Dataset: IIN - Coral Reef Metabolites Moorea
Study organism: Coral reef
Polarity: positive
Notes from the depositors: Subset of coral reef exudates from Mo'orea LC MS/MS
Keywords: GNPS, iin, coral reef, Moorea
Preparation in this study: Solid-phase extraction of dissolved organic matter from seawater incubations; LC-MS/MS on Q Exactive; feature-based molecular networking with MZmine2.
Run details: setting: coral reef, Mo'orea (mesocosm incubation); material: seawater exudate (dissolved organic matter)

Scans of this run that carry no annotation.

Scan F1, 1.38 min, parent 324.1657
84.0446	101
87.0442	357
88.0758	97
98.0602	142
127.0391	83
130.0864	863
146.0814	105
260.1133	150
274.1287	139
292.1390	999

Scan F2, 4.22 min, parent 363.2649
95.0493	14
124.1123	15
264.1972	17
303.1318	24
331.1295	32
331.1665	19
345.1422	30
345.1826	21
345.2552	17
363.2660	999

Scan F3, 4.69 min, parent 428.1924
287.1282	547
315.1228	741
329.1388	564
333.1341	529
347.1499	660
365.1611	498
375.1447	961
393.1171	794
393.1558	999
411.1750	553

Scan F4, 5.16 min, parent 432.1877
259.0983	683
291.1246	619
319.1200	909
337.1305	887
347.1150	604
351.1464	670
365.1256	900
379.1373	779
383.1336	652
397.1498	999

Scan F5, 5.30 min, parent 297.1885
81.0702	90
109.1014	155
159.0807	90
177.0913	93
191.1069	114
205.0857	92
219.1018	152
233.1171	92
279.1236	101
297.1888	999

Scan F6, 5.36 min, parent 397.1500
245.1174	285
259.0950	282
273.1107	312
301.1050	300
301.1416	273
319.1163	343
347.1119	291
365.1263	370
379.1352	298
397.1449	999

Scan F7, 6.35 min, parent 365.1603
199.1120	292
227.1074	320
241.1236	351
259.1331	345
287.1283	427
301.1439	289
305.1394	280
333.1378	312
347.1495	372
365.1629	999

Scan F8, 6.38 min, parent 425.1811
227.1074	770
241.1227	787
269.1173	966
287.1284	867
297.1123	725
301.1440	892
315.1226	999
329.1385	979
347.1494	958
375.1435	745

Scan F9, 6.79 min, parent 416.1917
173.0963	616
233.1172	594
261.1123	559
289.1072	790
303.1224	624
321.1334	916
335.1126	540
349.1281	868
367.1385	999
381.1522	731

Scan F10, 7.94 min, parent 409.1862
101.0598	444
229.1228	345
243.1378	340
257.1175	386
271.1332	457
299.1276	468
317.1384	406
331.1542	485
377.1608	407
409.1898	999

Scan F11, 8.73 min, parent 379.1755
157.1011	320
199.1120	351
227.1070	366
241.1229	408
259.1318	322
287.1278	358
301.1433	370
319.1541	322
347.1492	335
379.1732	999

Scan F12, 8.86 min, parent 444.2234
243.1021	406
257.1181	456
285.1127	566
303.1227	686
317.1386	806
335.1492	728
345.1348	405
363.1433	684
377.1570	470
395.1706	999

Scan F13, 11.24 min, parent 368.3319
224.1072	147
224.1280	6
327.2723	50
336.2324	100
368.3317	999

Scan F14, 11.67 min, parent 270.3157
270.1319	104
270.1926	10
270.2218	274
270.3157	999

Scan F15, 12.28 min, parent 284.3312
80.9480	6
85.1014	6
87.9772	10
88.0758	9
107.9666	6
284.3311	999
